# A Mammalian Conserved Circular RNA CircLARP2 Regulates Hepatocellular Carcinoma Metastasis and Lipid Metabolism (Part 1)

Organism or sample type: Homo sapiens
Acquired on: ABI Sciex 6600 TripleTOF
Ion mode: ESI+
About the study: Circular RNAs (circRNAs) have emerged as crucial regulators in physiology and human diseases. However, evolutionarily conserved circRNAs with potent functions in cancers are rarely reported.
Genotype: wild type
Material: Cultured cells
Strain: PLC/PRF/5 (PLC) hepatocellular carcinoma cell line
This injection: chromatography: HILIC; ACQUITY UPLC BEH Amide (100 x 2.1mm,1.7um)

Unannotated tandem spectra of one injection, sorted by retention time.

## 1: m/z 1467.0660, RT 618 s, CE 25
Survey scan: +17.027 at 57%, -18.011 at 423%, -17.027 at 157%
strong (>30%): 184.073 601.518 602.521
medium (5-30%): 361.273 364.260 362.276 185.077 743.573 742.570 365.263

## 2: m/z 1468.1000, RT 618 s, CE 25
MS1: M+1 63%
strong (>30%): 184.073
medium (5-30%): 744.588 602.522 601.517 603.524
weak (<5%): 361.273 718.573 362.276

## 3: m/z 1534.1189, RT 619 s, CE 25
strong (>30%): 184.073
medium (5-30%): 810.600
weak (<5%): 784.584

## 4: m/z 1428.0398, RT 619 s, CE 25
strong (>30%): 563.502 361.273
medium (5-30%): 364.260 184.073 583.507

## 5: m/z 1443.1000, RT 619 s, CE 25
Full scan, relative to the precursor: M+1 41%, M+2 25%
strong (>30%): 184.073
medium (5-30%): 718.574 719.577 185.076
weak (<5%): 627.533 628.537

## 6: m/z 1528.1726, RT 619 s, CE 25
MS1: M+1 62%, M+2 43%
strong (>30%): 184.073
medium (5-30%): 744.589
weak (<5%): 784.584 718.573 1528.165 86.097

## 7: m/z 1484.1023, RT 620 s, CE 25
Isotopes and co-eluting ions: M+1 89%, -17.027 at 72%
strong (>30%): 184.073
medium (5-30%): 760.583

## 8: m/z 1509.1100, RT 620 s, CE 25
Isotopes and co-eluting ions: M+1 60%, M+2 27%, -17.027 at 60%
strong (>30%): 184.073
medium (5-30%): 785.587 784.584 185.076

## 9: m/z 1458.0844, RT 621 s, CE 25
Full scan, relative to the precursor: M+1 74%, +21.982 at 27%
strong (>30%): 184.073
medium (5-30%): 734.568

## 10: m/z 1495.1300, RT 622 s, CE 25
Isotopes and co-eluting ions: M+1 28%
strong (>30%): 184.073
medium (5-30%): 185.076 734.568
weak (<5%): 760.584 735.571 761.586 1495.148 86.097

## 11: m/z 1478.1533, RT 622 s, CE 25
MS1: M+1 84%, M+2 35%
strong (>30%): 184.073
medium (5-30%): 744.588 734.568
weak (<5%): 1478.148 86.097

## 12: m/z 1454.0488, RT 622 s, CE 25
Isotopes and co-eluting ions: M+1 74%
strong (>30%): 184.073 589.518
medium (5-30%): 563.502 361.273 185.076 364.260 387.288 719.577
weak (<5%): 704.557 720.579

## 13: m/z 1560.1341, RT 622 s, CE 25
strong (>30%): 184.073
medium (5-30%): 810.599 836.614

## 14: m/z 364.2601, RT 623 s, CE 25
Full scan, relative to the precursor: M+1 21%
strong (>30%): 364.260 266.284

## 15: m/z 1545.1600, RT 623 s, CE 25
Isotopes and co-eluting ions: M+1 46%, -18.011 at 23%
strong (>30%): 184.073
medium (5-30%): 185.077 811.602 734.568
weak (<5%): 735.572 810.599 1545.163 86.097

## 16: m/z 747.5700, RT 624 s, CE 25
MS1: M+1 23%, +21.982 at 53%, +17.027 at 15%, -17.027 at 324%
strong (>30%): 184.073
medium (5-30%): 185.076 186.077
weak (<5%): 86.097

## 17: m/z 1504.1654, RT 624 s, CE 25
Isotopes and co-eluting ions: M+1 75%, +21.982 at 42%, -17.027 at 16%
strong (>30%): 184.073
medium (5-30%): 770.603 744.588
weak (<5%): 1504.163 86.097 734.568 760.583 185.076

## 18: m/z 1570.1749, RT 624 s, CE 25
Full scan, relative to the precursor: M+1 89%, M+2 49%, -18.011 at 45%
strong (>30%): 184.073
medium (5-30%): 836.614 734.568
weak (<5%): 86.097 810.599 760.583 1570.174

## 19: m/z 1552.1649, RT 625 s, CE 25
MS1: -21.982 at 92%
strong (>30%): 184.073
medium (5-30%): 792.588 760.583
weak (<5%): 818.604 86.097 734.568

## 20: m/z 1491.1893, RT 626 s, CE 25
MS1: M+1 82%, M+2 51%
strong (>30%): 184.073
medium (5-30%): 760.584
weak (<5%): 731.603 86.097

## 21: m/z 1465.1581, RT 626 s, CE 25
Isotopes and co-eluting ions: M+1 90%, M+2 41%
strong (>30%): 184.073
medium (5-30%): 734.568
weak (<5%): 731.602 1465.149 185.076 86.097

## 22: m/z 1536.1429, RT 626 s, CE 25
strong (>30%): 184.073
medium (5-30%): 760.583
weak (<5%): 86.097 185.077

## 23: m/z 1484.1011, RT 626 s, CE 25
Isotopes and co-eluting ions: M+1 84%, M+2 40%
strong (>30%): 184.073
medium (5-30%): 734.568 760.584

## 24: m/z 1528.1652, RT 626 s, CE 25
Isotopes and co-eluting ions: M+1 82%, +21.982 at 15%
strong (>30%): 184.073
medium (5-30%): 760.583 768.589
weak (<5%): 86.097 1528.163

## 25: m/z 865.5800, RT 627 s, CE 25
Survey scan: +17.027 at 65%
strong (>30%): 184.073 605.549 185.077
medium (5-30%): 186.077 680.568
weak (<5%): 95.086 86.097 341.304 97.101 81.070

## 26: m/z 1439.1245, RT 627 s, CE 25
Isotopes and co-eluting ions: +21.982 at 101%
strong (>30%): 184.073
medium (5-30%): 185.076 734.568 735.572 704.557 705.561 1439.121

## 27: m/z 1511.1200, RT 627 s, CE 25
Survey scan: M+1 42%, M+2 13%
strong (>30%): 184.073
medium (5-30%): 760.583 761.586 185.076

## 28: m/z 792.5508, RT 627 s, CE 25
strong (>30%): 184.073
weak (<5%): 86.097

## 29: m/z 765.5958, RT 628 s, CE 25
strong (>30%): 184.073 186.077 185.076
medium (5-30%): 187.081 765.597 188.082 86.097

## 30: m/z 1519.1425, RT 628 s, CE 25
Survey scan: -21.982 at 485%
strong (>30%): 184.073
medium (5-30%): 760.583
weak (<5%): 86.097

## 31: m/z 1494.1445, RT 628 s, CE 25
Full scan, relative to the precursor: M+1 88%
strong (>30%): 184.073
medium (5-30%): 734.568 760.584 1494.146
weak (<5%): 86.097

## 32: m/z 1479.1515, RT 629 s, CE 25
strong (>30%): 184.073
medium (5-30%): 718.572 719.576 185.076
weak (<5%): 761.586 1479.154 760.583 86.097

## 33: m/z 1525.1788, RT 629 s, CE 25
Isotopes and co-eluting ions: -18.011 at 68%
strong (>30%): 184.073
medium (5-30%): 185.076 186.077 762.590 763.593 1525.176 761.587 764.595
weak (<5%): 86.097

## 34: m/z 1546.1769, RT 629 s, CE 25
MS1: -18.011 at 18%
strong (>30%): 184.073
medium (5-30%): 786.599 760.583
weak (<5%): 86.097 1546.176

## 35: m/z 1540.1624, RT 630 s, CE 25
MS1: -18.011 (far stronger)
strong (>30%): 184.073
medium (5-30%): 760.583 780.585 86.097 504.344 198.089 478.329 1540.140
weak (<5%): 1159.850 1160.343

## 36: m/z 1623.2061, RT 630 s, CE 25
strong (>30%): 184.073
medium (5-30%): 863.634 760.584 185.076 761.587 862.630
weak (<5%): 86.097 1623.207

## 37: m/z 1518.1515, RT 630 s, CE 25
strong (>30%): 184.073
medium (5-30%): 185.076 760.583 758.569
weak (<5%): 86.097 1518.167

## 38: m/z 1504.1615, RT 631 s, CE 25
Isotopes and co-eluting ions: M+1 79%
strong (>30%): 184.073
medium (5-30%): 744.588 760.583
weak (<5%): 1504.165 86.097

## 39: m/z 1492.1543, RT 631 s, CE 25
strong (>30%): 184.073
medium (5-30%): 185.076 760.584 761.587
weak (<5%): 732.585 1492.162 86.097 731.583

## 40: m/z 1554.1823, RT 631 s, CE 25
strong (>30%): 184.073
medium (5-30%): 794.604 760.584
weak (<5%): 86.097 1554.180

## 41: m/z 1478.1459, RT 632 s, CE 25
strong (>30%): 184.073
medium (5-30%): 718.573 760.583
weak (<5%): 1478.150

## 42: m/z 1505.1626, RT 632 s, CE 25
strong (>30%): 184.073
medium (5-30%): 744.588 745.591 185.076
weak (<5%): 761.586 1505.168 760.583 86.097

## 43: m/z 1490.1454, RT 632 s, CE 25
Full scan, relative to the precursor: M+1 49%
strong (>30%): 184.073
medium (5-30%): 760.583 730.573
weak (<5%): 1490.147 86.097

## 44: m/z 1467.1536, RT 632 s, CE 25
strong (>30%): 184.073
medium (5-30%): 706.573 707.576 185.076
weak (<5%): 1467.150 761.586 760.583 86.097

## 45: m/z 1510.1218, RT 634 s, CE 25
strong (>30%): 184.073
medium (5-30%): 760.584

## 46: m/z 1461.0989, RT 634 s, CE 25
strong (>30%): 184.073
medium (5-30%): 308.065 761.586 760.583 884.576 185.077
weak (<5%): 104.107

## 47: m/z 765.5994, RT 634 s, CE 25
strong (>30%): 184.073 186.077 185.076
medium (5-30%): 187.081 765.600 188.082 86.097

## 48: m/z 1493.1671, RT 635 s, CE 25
strong (>30%): 184.073
medium (5-30%): 185.076 732.586
weak (<5%): 733.591 1493.163 760.584 761.587 86.097

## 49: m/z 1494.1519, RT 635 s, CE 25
strong (>30%): 184.073
medium (5-30%): 760.584 734.570 1494.150
weak (<5%): 185.077 86.097

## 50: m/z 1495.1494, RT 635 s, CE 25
strong (>30%): 184.073
medium (5-30%): 185.076 734.570 761.586 760.584 1495.150 735.572
weak (<5%): 86.097

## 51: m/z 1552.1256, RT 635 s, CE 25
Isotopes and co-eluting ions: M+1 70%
strong (>30%): 184.073
medium (5-30%): 760.583

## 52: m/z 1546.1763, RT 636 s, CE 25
strong (>30%): 184.073
medium (5-30%): 786.599 760.583
weak (<5%): 1546.175 86.097

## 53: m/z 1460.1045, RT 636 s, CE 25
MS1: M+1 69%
strong (>30%): 184.073
medium (5-30%): 760.583

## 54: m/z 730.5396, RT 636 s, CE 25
strong (>30%): 184.073
medium (5-30%): 589.518
weak (<5%): 86.097

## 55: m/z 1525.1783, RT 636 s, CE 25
strong (>30%): 184.073
medium (5-30%): 185.077 186.077 763.593 762.590 1525.177 761.587 764.596
weak (<5%): 86.097

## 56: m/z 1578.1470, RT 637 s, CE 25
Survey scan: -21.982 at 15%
strong (>30%): 184.073
medium (5-30%): 786.599

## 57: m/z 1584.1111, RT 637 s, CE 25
strong (>30%): 651.533 184.073
medium (5-30%): 652.537 86.097
weak (<5%): 504.344 786.599 653.540 104.107 798.603 198.089

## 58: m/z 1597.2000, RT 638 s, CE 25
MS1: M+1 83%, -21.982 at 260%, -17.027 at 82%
strong (>30%): 184.073
medium (5-30%): 185.076
weak (<5%): 810.599 811.602 86.097 786.599 787.603 1597.194

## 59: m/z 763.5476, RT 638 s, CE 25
strong (>30%): 184.073 185.076
medium (5-30%): 186.077
weak (<5%): 86.097 187.081

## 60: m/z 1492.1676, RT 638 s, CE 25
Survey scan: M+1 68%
strong (>30%): 184.073
medium (5-30%): 732.588 760.583
weak (<5%): 1492.162 651.533 86.097

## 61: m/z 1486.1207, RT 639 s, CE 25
strong (>30%): 184.073
medium (5-30%): 786.598 760.584

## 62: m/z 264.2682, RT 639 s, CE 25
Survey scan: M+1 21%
strong (>30%): 264.268
weak (<5%): 82.065

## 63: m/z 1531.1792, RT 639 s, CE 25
strong (>30%): 184.073
medium (5-30%): 185.076 771.607
weak (<5%): 770.603 1531.183 86.097

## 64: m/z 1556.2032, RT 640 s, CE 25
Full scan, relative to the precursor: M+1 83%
strong (>30%): 184.073
medium (5-30%): 770.604 786.599
weak (<5%): 86.097 1556.196

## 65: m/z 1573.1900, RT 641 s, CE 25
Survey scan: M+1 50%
strong (>30%): 184.073
medium (5-30%): 786.599 787.602 185.076
weak (<5%): 86.097 1573.194

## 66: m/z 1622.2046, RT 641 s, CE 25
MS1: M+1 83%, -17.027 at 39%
strong (>30%): 184.073
medium (5-30%): 836.614 786.599
weak (<5%): 86.097

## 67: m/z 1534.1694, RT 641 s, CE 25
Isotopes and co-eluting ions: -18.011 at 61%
strong (>30%): 184.073
medium (5-30%): 786.599 748.583
weak (<5%): 1534.175 86.097

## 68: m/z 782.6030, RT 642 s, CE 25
strong (>30%): 184.073
medium (5-30%): 146.981 599.500 723.492 86.097 577.518

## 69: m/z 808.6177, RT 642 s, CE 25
strong (>30%): 625.515 146.981 749.507 184.073 603.533
medium (5-30%): 86.097 467.252
weak (<5%): 265.252

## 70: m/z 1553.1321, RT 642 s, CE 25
strong (>30%): 184.073
medium (5-30%): 760.584 761.586 185.076
weak (<5%): 86.097

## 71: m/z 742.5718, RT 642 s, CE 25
strong (>30%): 184.073 601.518
medium (5-30%): 313.273 341.304 742.574 95.086
weak (<5%): 81.070 93.070 109.101 86.097

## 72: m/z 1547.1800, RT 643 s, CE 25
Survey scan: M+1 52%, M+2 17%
strong (>30%): 184.073
medium (5-30%): 787.602 760.583 761.586 786.598 185.076
weak (<5%): 1547.178 86.097

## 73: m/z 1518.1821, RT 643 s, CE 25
strong (>30%): 184.073
medium (5-30%): 732.588 786.598
weak (<5%): 1518.178 86.097

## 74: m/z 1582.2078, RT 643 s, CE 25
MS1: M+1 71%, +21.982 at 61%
strong (>30%): 184.073
medium (5-30%): 796.619 786.599 651.533 185.076
weak (<5%): 86.097

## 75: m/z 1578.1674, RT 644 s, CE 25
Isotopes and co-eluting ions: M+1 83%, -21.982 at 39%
strong (>30%): 184.073
medium (5-30%): 818.604 760.584
weak (<5%): 86.097 786.599

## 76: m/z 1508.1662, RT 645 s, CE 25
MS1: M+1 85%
strong (>30%): 184.073
medium (5-30%): 760.584 748.584
weak (<5%): 1508.160 86.097

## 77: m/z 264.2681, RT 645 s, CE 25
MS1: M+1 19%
strong (>30%): 264.268
weak (<5%): 82.066

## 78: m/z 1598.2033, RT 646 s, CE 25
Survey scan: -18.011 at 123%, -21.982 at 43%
strong (>30%): 184.073
medium (5-30%): 786.599 812.615
weak (<5%): 86.097 1598.205

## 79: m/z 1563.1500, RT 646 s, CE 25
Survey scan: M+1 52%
strong (>30%): 184.073
medium (5-30%): 185.076 787.602
weak (<5%): 786.599 86.097

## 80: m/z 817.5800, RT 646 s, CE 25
strong (>30%): 184.073
medium (5-30%): 632.568 86.097
weak (<5%): 758.519

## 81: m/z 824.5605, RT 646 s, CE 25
strong (>30%): 184.073
medium (5-30%): 162.955 765.482 86.097

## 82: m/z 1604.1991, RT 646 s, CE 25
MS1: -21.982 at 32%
strong (>30%): 184.073
medium (5-30%): 818.604 786.599
weak (<5%): 86.097

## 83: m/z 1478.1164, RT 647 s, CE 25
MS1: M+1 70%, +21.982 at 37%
strong (>30%): 184.073
medium (5-30%): 760.584 718.573
weak (<5%): 786.599

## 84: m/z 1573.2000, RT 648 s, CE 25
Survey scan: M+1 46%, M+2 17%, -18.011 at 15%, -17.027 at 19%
strong (>30%): 184.073
medium (5-30%): 786.599 787.603 185.076
weak (<5%): 86.097 1573.195

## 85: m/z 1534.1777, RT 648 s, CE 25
strong (>30%): 184.073
medium (5-30%): 786.599 748.584
weak (<5%): 1534.177 86.097

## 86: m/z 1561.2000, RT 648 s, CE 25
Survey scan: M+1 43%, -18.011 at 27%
strong (>30%): 184.073
medium (5-30%): 185.076
weak (<5%): 775.602 786.598 774.599 787.602 1561.193 86.097

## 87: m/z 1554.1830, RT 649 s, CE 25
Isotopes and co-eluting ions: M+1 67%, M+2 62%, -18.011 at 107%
strong (>30%): 184.073
medium (5-30%): 786.599 768.589
weak (<5%): 86.097 1554.179

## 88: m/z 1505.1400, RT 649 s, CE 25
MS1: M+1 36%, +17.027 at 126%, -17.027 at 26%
strong (>30%): 184.073
medium (5-30%): 787.602 786.599 185.076

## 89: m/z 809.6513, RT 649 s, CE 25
strong (>30%): 184.073
medium (5-30%): 626.519 146.982 750.511 86.097
weak (<5%): 604.537 185.077

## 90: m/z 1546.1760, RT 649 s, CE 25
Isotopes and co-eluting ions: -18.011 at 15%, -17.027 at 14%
strong (>30%): 184.073
medium (5-30%): 786.599 760.583
weak (<5%): 1546.176 86.097

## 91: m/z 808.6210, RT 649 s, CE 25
strong (>30%): 184.073 625.515 146.981 749.507
medium (5-30%): 86.097 603.534

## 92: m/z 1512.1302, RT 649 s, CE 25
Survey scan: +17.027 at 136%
strong (>30%): 184.073
medium (5-30%): 786.599 185.076

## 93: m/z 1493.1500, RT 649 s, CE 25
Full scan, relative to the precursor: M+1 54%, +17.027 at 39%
strong (>30%): 184.073
medium (5-30%): 185.076 775.603
weak (<5%): 774.600 1493.164

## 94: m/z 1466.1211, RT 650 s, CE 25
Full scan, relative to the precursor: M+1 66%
strong (>30%): 184.073
medium (5-30%): 748.585

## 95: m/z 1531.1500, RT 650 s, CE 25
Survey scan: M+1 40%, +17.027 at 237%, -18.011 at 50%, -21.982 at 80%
strong (>30%): 184.073
medium (5-30%): 185.076 813.619
weak (<5%): 812.616 86.097

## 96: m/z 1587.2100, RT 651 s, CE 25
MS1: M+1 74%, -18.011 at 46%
strong (>30%): 184.073
medium (5-30%): 185.076 774.599 813.617
weak (<5%): 812.615 775.602 86.097 1587.209

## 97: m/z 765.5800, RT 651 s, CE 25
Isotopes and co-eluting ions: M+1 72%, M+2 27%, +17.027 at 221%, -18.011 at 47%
strong (>30%): 102.128 184.073
medium (5-30%): 103.131 185.076 388.292
weak (<5%): 402.307 186.077 387.288 401.304

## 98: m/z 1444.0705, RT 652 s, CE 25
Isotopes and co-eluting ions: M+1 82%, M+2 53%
strong (>30%): 577.518 363.289
medium (5-30%): 364.260 585.522
weak (<5%): 95.086

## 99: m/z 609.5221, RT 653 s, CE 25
strong (>30%): 497.271 553.334 496.268
medium (5-30%): 441.209 440.206 552.331 355.069 279.268 495.266
weak (<5%): 384.144

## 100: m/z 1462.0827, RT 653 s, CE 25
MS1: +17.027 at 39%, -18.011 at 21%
strong (>30%): 603.533 577.518
medium (5-30%): 265.252
weak (<5%): 184.073 95.086
